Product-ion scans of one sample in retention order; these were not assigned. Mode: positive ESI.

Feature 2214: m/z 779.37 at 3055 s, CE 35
252.17:4 480.24:19 534.27:10 551.33:23 591.13:6 601.52:4 619.39:5 631.12:4 642.96:4 646.45:8 647.28:12 648.32:6 658.03:4 664.38:31 665.31:14 666.35:23 719.84:9 733.41:9 734.49:13 735.25:4 742.41:8 743.09:11 744.55:10 751.35:24 758.92:7 760.19:13 761.23:100 762.49:69

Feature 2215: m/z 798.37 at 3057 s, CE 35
343.13:4 571.38:3 582.58:2 597.45:3 651.33:4 661.93:2 669.35:100 683.82:5 684.78:3 703.86:3 704.81:3 726.59:3 735.35:3 736.23:2 738.75:8 751.83:5 753.29:7 754.07:3 756.33:3 762.13:4 763.04:4 764.10:4 770.47:27 777.76:3 778.36:2 779.60:17 780.31:20 781.28:14

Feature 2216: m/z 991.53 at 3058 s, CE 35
664.56:12 761.48:16 763.20:19 805.45:17 833.29:21 854.84:12 859.84:10 860.67:13 861.57:15 862.63:12 876.80:25 877.67:24 878.42:99 892.67:19 928.91:13 931.77:17 944.75:29 945.97:12 946.69:26 947.73:15 955.02:33 956.48:14 962.61:15 963.56:78 970.57:12 972.92:89 973.67:92 974.58:100

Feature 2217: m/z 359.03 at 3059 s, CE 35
212.14:14 213.12:3 229.08:4 230.10:7 240.18:3 245.00:3 264.98:5 269.18:5 270.09:4 280.09:4 298.03:4 301.01:4 313.06:7 314.14:7 315.10:14 315.94:5 317.27:8 318.03:9 323.32:8 329.02:5 330.11:6 331.15:7 338.13:3 338.91:9 340.37:51 341.05:100 342.17:20 358.85:7

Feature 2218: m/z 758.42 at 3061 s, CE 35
480.24:10 621.91:8 644.00:26 652.24:8 663.26:10 665.06:9 669.78:7 673.20:12 694.64:8 696.42:11 698.21:8 698.87:19 711.85:17 712.75:9 713.94:16 714.76:9 719.35:9 721.59:26 722.32:30 723.30:8 728.06:10 730.22:10 738.18:12 739.56:85 740.32:100 741.40:60 748.44:8 758.13:8

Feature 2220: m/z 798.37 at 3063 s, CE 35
343.25:3 456.38:2 472.42:2 597.51:2 612.41:2 651.45:2 662.68:3 669.41:100 683.87:6 710.34:2 712.71:2 726.21:5 737.90:2 738.93:9 750.58:3 751.75:3 753.62:6 754.35:4 759.87:3 761.94:7 762.75:2 768.05:2 769.79:3 770.41:20 777.66:3 779.52:9 780.28:26 781.38:12

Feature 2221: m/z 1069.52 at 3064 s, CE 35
597.72:3 651.34:3 669.33:27 798.16:7 903.79:3 935.09:4 952.62:3 954.87:14 983.70:4 995.50:6 997.77:12 998.66:8 1006.74:4 1009.83:14 1013.05:5 1018.00:3 1022.54:4 1023.49:4 1024.65:7 1025.61:54 1032.77:7 1039.69:4 1041.57:100 1048.85:6 1050.70:27 1051.70:67 1052.69:14 1055.24:5

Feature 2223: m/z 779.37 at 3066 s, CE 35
409.09:8 437.34:10 480.19:18 534.30:15 551.23:36 642.52:9 643.36:8 647.34:18 648.23:8 649.34:8 664.59:51 665.73:10 666.37:38 716.30:8 719.58:13 733.38:24 734.56:16 740.99:9 742.89:24 743.66:16 744.39:14 751.49:30 758.53:12 759.27:11 760.20:9 760.85:90 761.50:74 762.39:100

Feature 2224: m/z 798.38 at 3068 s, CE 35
343.08:4 456.33:3 634.53:2 651.16:2 652.22:3 666.27:3 669.36:100 683.91:9 703.92:3 710.56:4 738.45:5 739.24:3 743.83:2 751.78:7 752.74:3 753.57:6 754.43:3 761.94:10 763.50:3 764.39:4 769.73:3 770.52:27 777.86:8 778.96:4 779.87:23 780.74:18 781.67:9 785.71:3

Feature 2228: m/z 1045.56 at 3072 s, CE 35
548.83:9 758.47:8 828.45:10 885.28:8 909.78:9 915.10:10 930.84:13 932.60:13 970.15:7 971.11:8 981.98:7 983.41:10 984.35:7 985.65:14 990.97:9 991.84:9 1001.46:24 1008.73:20 1009.58:12 1010.55:12 1013.99:11 1015.52:39 1023.08:7 1024.67:10 1026.81:62 1027.61:100 1028.72:26 1032.70:12

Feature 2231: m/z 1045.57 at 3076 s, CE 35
521.48:9 758.44:17 771.39:10 802.00:10 845.41:9 886.64:8 918.47:8 930.81:18 931.80:9 941.83:14 967.78:10 969.21:8 979.60:14 985.16:11 992.83:9 1001.58:35 1009.42:8 1012.62:8 1014.95:8 1015.64:23 1017.91:8 1018.91:12 1024.80:13 1025.67:8 1026.69:63 1027.80:100 1028.70:48 1030.08:10

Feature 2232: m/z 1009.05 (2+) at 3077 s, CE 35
658.19:22 758.57:18 780.21:25 836.60:63 837.25:35 845.65:49 893.96:29 894.84:16 932.74:38 933.49:16 942.49:20 946.10:25 951.11:41 951.72:62 953.87:15 971.68:23 972.64:29 987.21:18 988.21:16 990.64:100 991.60:33 992.25:23 1045.68:48 1046.79:19 1084.82:17 1201.70:34 1202.78:38 1315.88:23

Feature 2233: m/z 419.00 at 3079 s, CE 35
265.26:4 324.97:10 328.97:5 330.02:4 331.01:5 333.07:4 356.96:4 358.97:3 361.09:5 373.43:4 374.30:6 375.21:14 375.95:4 377.10:4 377.99:7 378.93:5 383.09:14 384.09:4 390.09:4 391.06:10 395.69:5 398.07:6 399.07:10 400.44:71 401.12:100 402.23:7 403.11:8 419.02:16

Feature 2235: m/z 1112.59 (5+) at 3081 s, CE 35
932.58:42 951.33:44 958.93:59 998.80:41 1049.78:41 1053.12:74 1066.54:36 1068.52:36 1079.61:33 1094.57:100 1138.87:40 1167.13:34 1170.91:57 1172.09:33 1201.52:60 1220.57:63 1224.87:72 1225.80:81 1253.55:65 1277.26:34 1282.21:41 1322.49:35 1337.83:33 1343.27:34 1344.29:43 1380.63:37 1437.60:73 1438.74:50

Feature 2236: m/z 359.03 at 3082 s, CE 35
211.28:3 212.17:7 213.04:3 230.17:9 265.03:2 269.96:5 280.18:3 287.15:2 298.32:3 301.15:3 311.47:3 313.01:5 314.30:5 315.11:12 316.46:3 317.81:14 320.96:2 322.52:4 323.30:7 327.24:2 329.28:4 330.40:4 331.21:4 339.03:6 340.25:24 340.98:100 342.10:17 358.85:14

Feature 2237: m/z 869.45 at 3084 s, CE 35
669.35:41 723.37:20 733.03:17 754.89:37 755.78:6 772.74:6 774.99:11 780.96:9 788.19:7 793.58:6 797.03:7 798.48:100 806.95:7 809.48:14 822.77:18 823.67:8 825.55:7 830.77:11 832.30:7 833.01:9 833.85:6 839.52:35 840.57:9 846.34:9 849.10:14 850.59:60 851.33:42 852.55:6

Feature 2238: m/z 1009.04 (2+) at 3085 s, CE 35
658.09:36 758.52:35 828.00:24 837.05:100 845.49:56 932.48:72 933.50:44 951.10:78 951.78:55 955.20:19 971.64:67 972.66:48 976.13:32 976.86:24 986.56:29 990.34:96 991.01:24 991.63:37 992.31:26 1045.50:43 1046.84:19 1084.76:22 1201.71:55 1202.90:29 1240.77:25 1314.73:20 1315.64:20 1427.64:19

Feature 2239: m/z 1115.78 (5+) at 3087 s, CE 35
400.35:19 780.64:18 942.63:27 951.18:20 958.94:21 1000.62:24 1045.63:16 1056.23:44 1071.20:27 1078.94:28 1080.19:16 1083.42:23 1095.00:22 1096.95:30 1097.76:54 1098.88:61 1099.62:100 1103.25:32 1159.99:22 1167.85:27 1184.02:46 1202.05:24 1228.81:36 1249.00:22 1258.39:21 1270.16:19 1323.21:40 1335.15:17

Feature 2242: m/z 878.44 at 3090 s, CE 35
551.32:9 579.27:7 648.41:7 664.36:16 666.37:12 692.50:12 731.39:7 741.94:7 745.92:7 747.27:8 749.34:11 761.53:20 763.53:18 764.35:21 765.47:57 779.46:21 818.91:10 832.16:8 833.35:30 834.40:7 839.87:7 842.09:11 842.97:7 843.59:17 850.54:70 859.81:61 860.56:95 861.50:100

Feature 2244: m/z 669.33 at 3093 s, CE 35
326.19:6 327.02:13 343.15:22 465.65:9 466.36:12 532.83:6 553.18:5 554.43:12 555.06:19 571.42:19 574.89:13 596.88:5 597.54:70 605.01:7 606.17:7 609.32:6 610.02:15 611.10:5 622.86:12 624.88:13 631.07:6 632.80:15 634.32:7 641.53:15 649.02:12 650.36:21 651.07:100 652.27:37

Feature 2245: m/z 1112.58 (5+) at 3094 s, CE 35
837.73:34 932.50:30 951.48:51 959.06:56 998.71:43 1049.82:39 1053.14:75 1069.70:28 1092.33:28 1094.52:62 1095.75:28 1096.96:46 1139.24:29 1167.25:46 1171.64:75 1192.72:32 1195.99:79 1201.50:52 1220.38:51 1221.22:38 1224.96:100 1251.09:35 1253.25:42 1258.45:47 1259.36:30 1281.72:34 1288.75:56 1437.48:65

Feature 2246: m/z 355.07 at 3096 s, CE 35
240.69:4 241.91:3 256.66:3 260.97:6 266.92:100 268.73:3 270.00:3 284.28:4 285.05:13 291.09:3 295.19:3 296.99:5 308.65:3 310.17:2 311.17:7 313.30:6 314.13:3 319.05:6 325.20:3 326.12:3 327.06:9 335.09:6 336.23:13 337.01:65 338.00:6 339.03:5 352.87:2 354.99:7

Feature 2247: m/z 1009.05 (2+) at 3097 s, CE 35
657.89:17 758.46:21 759.49:14 780.30:16 836.60:62 837.27:32 845.52:30 894.73:32 932.53:45 933.55:16 942.23:19 951.29:100 952.29:34 957.86:16 962.63:16 971.32:34 972.45:42 986.79:26 987.68:15 990.57:76 991.40:41 992.09:15 1045.67:53 1046.43:24 1201.72:44 1202.76:32 1316.01:14 1428.88:14

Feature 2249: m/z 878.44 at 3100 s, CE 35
480.28:9 551.40:7 647.27:6 648.39:6 664.55:13 666.45:6 692.40:13 741.90:8 747.14:12 761.38:14 763.40:13 764.49:15 765.52:42 778.92:9 779.57:7 818.67:11 832.27:9 833.41:28 834.60:10 841.76:9 842.40:7 843.42:19 844.74:6 850.43:61 857.70:10 859.76:62 860.62:100 861.47:76

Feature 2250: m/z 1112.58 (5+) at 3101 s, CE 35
932.44:20 951.85:35 958.73:39 1045.46:19 1053.12:62 1068.70:20 1094.07:40 1094.81:27 1171.18:31 1171.79:30 1196.27:79 1197.25:21 1202.24:19 1220.51:21 1225.12:100 1245.08:18 1250.21:19 1253.62:24 1258.65:21 1265.85:18 1277.74:18 1281.66:18 1282.27:22 1289.16:23 1322.32:21 1343.53:30 1437.62:34 1438.35:21

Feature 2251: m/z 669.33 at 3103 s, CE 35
326.58:12 327.34:11 343.21:37 466.32:18 483.25:9 554.60:20 555.35:18 567.20:9 570.44:8 571.44:21 574.92:19 575.92:8 597.41:100 605.08:8 606.08:12 609.60:12 622.62:10 624.40:12 625.22:17 631.10:10 633.11:37 634.14:13 639.22:8 641.21:15 648.99:27 650.75:91 651.45:51 652.32:57

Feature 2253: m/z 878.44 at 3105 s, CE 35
551.32:12 579.36:5 650.29:8 664.42:14 692.47:11 733.43:5 743.14:6 746.29:5 761.49:15 762.83:6 763.67:15 764.59:9 765.50:48 779.33:11 817.70:5 818.66:6 820.46:5 832.02:13 833.25:24 834.48:10 842.13:19 843.54:15 847.08:5 850.40:57 858.12:6 859.64:26 860.41:99 861.37:100

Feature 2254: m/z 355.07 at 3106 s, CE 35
239.13:2 240.19:2 242.19:2 255.11:3 261.12:3 266.98:100 268.02:2 284.35:4 285.06:8 293.18:2 294.74:3 298.82:3 306.83:2 308.61:2 309.26:2 310.37:3 311.32:4 312.17:2 313.69:9 319.07:5 325.12:2 327.06:11 335.10:7 336.87:63 337.54:6 338.19:6 339.16:3 354.90:4

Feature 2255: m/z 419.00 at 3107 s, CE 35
293.07:3 305.10:4 309.10:4 325.06:15 328.88:4 330.01:4 335.15:3 343.17:3 357.04:4 359.13:6 360.05:4 361.13:4 373.26:4 374.34:7 375.11:16 377.07:3 378.03:8 380.95:3 382.27:9 383.17:8 390.01:4 391.02:10 399.11:17 400.17:28 401.01:100 401.95:8 403.10:5 418.98:12

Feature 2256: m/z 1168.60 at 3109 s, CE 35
669.45:13 760.52:3 998.00:3 1025.40:5 1034.44:3 1053.67:5 1060.12:6 1066.60:4 1068.27:3 1069.58:35 1089.09:3 1096.51:3 1102.91:3 1104.13:3 1109.19:3 1118.98:3 1122.86:4 1123.82:5 1124.98:3 1128.58:5 1137.54:4 1140.56:100 1145.92:6 1150.24:22 1151.07:13 1151.82:4 1152.51:4 1159.59:8

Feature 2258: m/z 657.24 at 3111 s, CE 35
204.13:47 274.14:31 291.99:20 366.03:100 520.84:12 542.47:6 543.09:16 555.23:7 562.98:19 564.01:6 580.93:9 584.93:8 595.34:12 596.77:10 597.87:19 601.04:6 603.19:6 610.56:11 611.28:15 612.29:8 613.27:21 620.91:35 629.09:10 637.11:32 638.36:61 639.08:99 640.27:16 656.92:7

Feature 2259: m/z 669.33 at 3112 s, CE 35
326.11:6 327.14:14 343.31:32 466.20:13 532.95:11 536.48:6 554.22:12 554.91:17 567.38:8 571.34:16 574.69:6 575.46:9 597.36:92 607.54:8 609.67:13 610.47:12 622.81:9 624.19:11 625.11:13 630.88:12 632.91:17 633.70:8 634.76:10 641.41:17 649.20:18 650.46:28 651.20:100 652.38:16

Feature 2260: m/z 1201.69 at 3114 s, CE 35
627.49:17 713.24:17 826.39:18 940.56:22 951.36:35 969.55:15 983.88:14 1020.52:24 1045.56:35 1052.67:15 1086.87:22 1111.70:16 1115.51:17 1123.49:24 1124.68:21 1125.49:16 1139.80:24 1141.79:31 1157.53:24 1165.02:19 1167.03:20 1170.91:26 1171.76:18 1180.14:16 1183.17:64 1183.85:100 1184.64:58 1185.28:19

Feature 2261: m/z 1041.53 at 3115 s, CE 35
665.44:19 669.26:16 669.88:7 687.48:7 695.41:13 798.43:11 853.60:7 904.76:9 906.12:9 926.85:11 928.19:15 944.88:13 947.93:9 954.36:16 976.89:7 980.57:15 981.77:18 994.77:21 997.53:44 998.47:10 1001.40:11 1002.98:7 1005.07:9 1011.51:83 1021.14:10 1023.22:100 1024.56:8 1026.30:9

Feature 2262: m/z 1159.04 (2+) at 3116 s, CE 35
822.93:15 931.76:20 1009.91:14 1034.60:15 1065.00:22 1069.61:15 1073.16:16 1083.81:20 1086.81:17 1101.83:16 1105.33:40 1114.45:33 1115.17:33 1119.37:39 1121.90:18 1127.01:22 1137.46:20 1138.47:23 1140.27:100 1141.11:69 1144.30:20 1266.25:53 1323.24:22 1354.65:18 1360.14:15 1373.18:23 1423.53:15 1688.03:30

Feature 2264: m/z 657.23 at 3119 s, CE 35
204.10:30 274.05:15 292.05:17 366.05:81 495.11:7 521.03:11 529.01:5 543.00:16 563.08:18 583.12:5 596.54:6 597.38:6 598.03:10 601.26:6 610.77:14 611.74:9 612.81:14 615.71:5 619.32:5 620.93:34 621.82:5 625.44:6 628.28:10 636.33:10 637.13:15 638.35:27 639.08:100 640.05:22

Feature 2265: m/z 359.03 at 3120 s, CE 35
175.11:2 212.10:6 213.08:3 229.50:2 230.24:7 245.04:3 264.95:5 270.06:3 271.12:4 280.01:2 283.23:3 287.02:3 295.07:2 298.26:3 298.98:2 313.08:3 314.45:4 315.12:8 316.22:3 317.47:6 318.16:4 323.11:3 327.01:4 331.07:7 339.03:5 340.87:100 342.08:12 358.78:9

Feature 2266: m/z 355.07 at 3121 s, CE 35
242.96:2 261.03:5 266.96:100 268.95:2 280.49:2 283.01:3 284.36:7 285.05:6 291.08:3 294.28:2 295.20:2 296.25:2 298.90:2 309.17:3 310.36:5 311.07:7 312.12:3 313.02:2 313.85:7 319.21:3 326.63:5 327.37:6 335.00:6 336.30:9 337.00:50 338.00:7 339.12:4 354.79:7

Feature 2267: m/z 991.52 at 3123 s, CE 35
648.32:8 664.33:10 761.47:9 763.51:8 777.40:12 805.83:12 833.45:8 841.40:11 854.44:8 855.32:9 860.62:21 861.60:8 876.09:19 877.17:23 878.48:95 896.57:7 931.78:10 934.73:8 944.76:11 946.53:17 952.99:9 954.36:10 955.44:9 961.20:13 963.55:53 972.58:41 973.46:100 974.58:76

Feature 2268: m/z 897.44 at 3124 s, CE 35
669.36:29 738.91:4 761.04:6 783.04:10 784.21:7 797.04:4 798.42:100 800.76:5 808.41:3 820.75:4 825.99:4 830.73:3 834.23:3 838.08:6 849.55:4 850.61:5 851.35:4 852.69:5 859.62:3 860.91:16 866.69:4 868.68:7 869.49:39 870.14:3 877.21:10 878.80:40 879.65:20 880.70:4

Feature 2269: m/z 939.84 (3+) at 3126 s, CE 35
584.80:27 753.20:24 824.75:59 825.70:45 860.79:26 875.98:22 880.38:43 881.63:37 893.31:72 894.22:29 895.46:37 896.91:23 899.35:39 903.30:53 909.29:22 911.46:28 917.75:24 919.07:25 921.07:100 921.74:84 922.53:32 927.99:23 1075.20:22 1090.96:34 1168.67:46 1237.64:27 1347.55:26 1353.06:29

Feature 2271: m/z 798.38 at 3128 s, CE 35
327.35:2 343.08:2 472.29:3 597.40:3 651.36:3 652.28:2 662.14:4 663.14:2 669.39:100 684.04:7 710.45:3 720.39:2 726.56:3 735.47:5 738.55:5 739.21:4 751.88:6 753.16:5 754.12:5 761.80:7 762.75:3 763.49:3 770.47:31 777.34:3 778.20:4 779.77:27 780.50:22 781.44:21

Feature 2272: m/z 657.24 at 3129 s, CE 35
203.97:19 274.10:24 292.22:6 366.19:48 453.35:7 521.04:7 524.91:8 542.70:13 543.51:5 562.53:14 563.59:8 574.97:6 593.00:6 593.90:7 594.65:6 596.88:10 597.85:10 611.03:14 612.37:6 613.13:8 614.11:7 619.09:8 621.10:35 629.13:6 636.94:17 638.14:19 639.03:100 639.94:15

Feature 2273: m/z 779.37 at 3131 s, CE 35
480.35:24 534.25:9 551.29:38 591.03:11 642.85:15 647.33:11 648.61:15 664.47:61 665.35:13 666.31:34 690.44:8 714.78:7 716.03:9 719.66:18 732.70:14 734.30:16 735.07:15 741.03:8 742.52:15 743.20:32 744.45:17 750.77:10 751.52:22 758.47:14 759.25:14 760.75:100 761.47:66 762.31:90

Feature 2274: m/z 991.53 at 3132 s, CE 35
664.29:13 747.40:9 764.48:9 777.57:8 830.99:8 837.90:9 854.77:25 859.46:18 861.42:12 876.94:27 878.41:64 892.52:10 904.95:10 931.62:12 934.03:10 944.75:9 946.50:20 947.48:20 954.89:20 956.53:8 961.35:8 962.87:20 963.57:47 969.39:17 970.98:13 972.83:100 973.66:95 974.69:66

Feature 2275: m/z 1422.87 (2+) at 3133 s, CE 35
509.29:25 664.63:20 1095.43:16 1096.08:28 1210.25:24 1241.90:15 1252.89:29 1289.64:17 1292.73:24 1312.16:23 1367.36:47 1373.89:29 1376.22:23 1393.80:14 1394.55:19 1399.79:21 1401.79:36 1403.50:59 1404.58:87 1405.80:100 1676.90:29 1678.09:45 1692.65:16 1756.90:16 1773.50:15 1798.98:32 1817.67:18 1938.30:15

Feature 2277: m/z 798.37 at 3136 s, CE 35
343.21:5 554.14:3 571.41:2 595.57:2 597.56:2 651.35:3 652.21:3 669.38:100 682.38:3 683.92:10 700.21:2 703.94:3 726.46:2 738.44:6 739.33:5 750.59:2 751.77:6 752.86:2 753.51:8 759.93:3 761.59:5 762.26:5 770.39:25 777.89:8 779.31:9 779.96:27 780.63:12 781.39:14

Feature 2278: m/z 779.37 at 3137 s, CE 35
437.22:23 480.29:30 506.34:11 534.31:22 551.25:29 619.39:10 636.37:13 643.11:11 646.85:11 647.57:14 648.46:11 664.29:53 665.05:26 666.35:46 707.13:12 718.62:11 719.75:20 733.41:16 734.41:26 735.18:17 742.97:23 743.59:11 744.36:21 751.50:23 758.97:33 760.64:88 761.44:100 762.40:97

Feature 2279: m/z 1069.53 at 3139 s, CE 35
564.45:4 669.36:32 798.52:5 905.84:5 932.72:6 939.71:6 954.63:21 963.64:4 967.73:4 980.56:9 986.56:4 997.50:16 998.58:6 1003.72:6 1006.77:5 1008.14:7 1022.91:11 1023.76:7 1024.92:22 1025.59:50 1032.99:7 1037.85:5 1039.77:5 1041.64:100 1048.83:5 1050.35:24 1050.97:14 1051.64:92

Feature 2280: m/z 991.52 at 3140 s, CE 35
761.47:8 764.50:8 779.59:12 805.67:14 838.42:8 854.84:13 859.07:12 860.41:12 874.13:12 876.66:37 877.81:24 878.49:48 892.55:13 929.57:8 931.79:24 944.63:16 945.59:8 946.67:23 948.86:9 955.00:36 956.59:16 962.79:11 963.59:39 968.99:12 971.04:8 972.62:58 973.51:100 974.49:71

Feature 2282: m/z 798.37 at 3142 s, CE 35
343.02:2 456.31:3 597.48:3 606.63:2 651.38:3 662.10:4 663.04:2 665.68:2 669.39:100 670.21:2 683.77:8 700.59:2 703.99:3 713.16:2 738.10:3 739.06:3 740.22:4 751.83:4 752.54:2 753.79:8 762.00:13 763.19:5 769.90:6 770.58:23 777.84:3 779.72:20 780.40:24 781.44:14

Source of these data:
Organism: Homo sapiens
Mass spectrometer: Thermo LTQ XL
Method: gel loaded with 175ug_Peptide
Fraction: gel slice 5
Material: sweat
Treatment: exercise on treadmill
Run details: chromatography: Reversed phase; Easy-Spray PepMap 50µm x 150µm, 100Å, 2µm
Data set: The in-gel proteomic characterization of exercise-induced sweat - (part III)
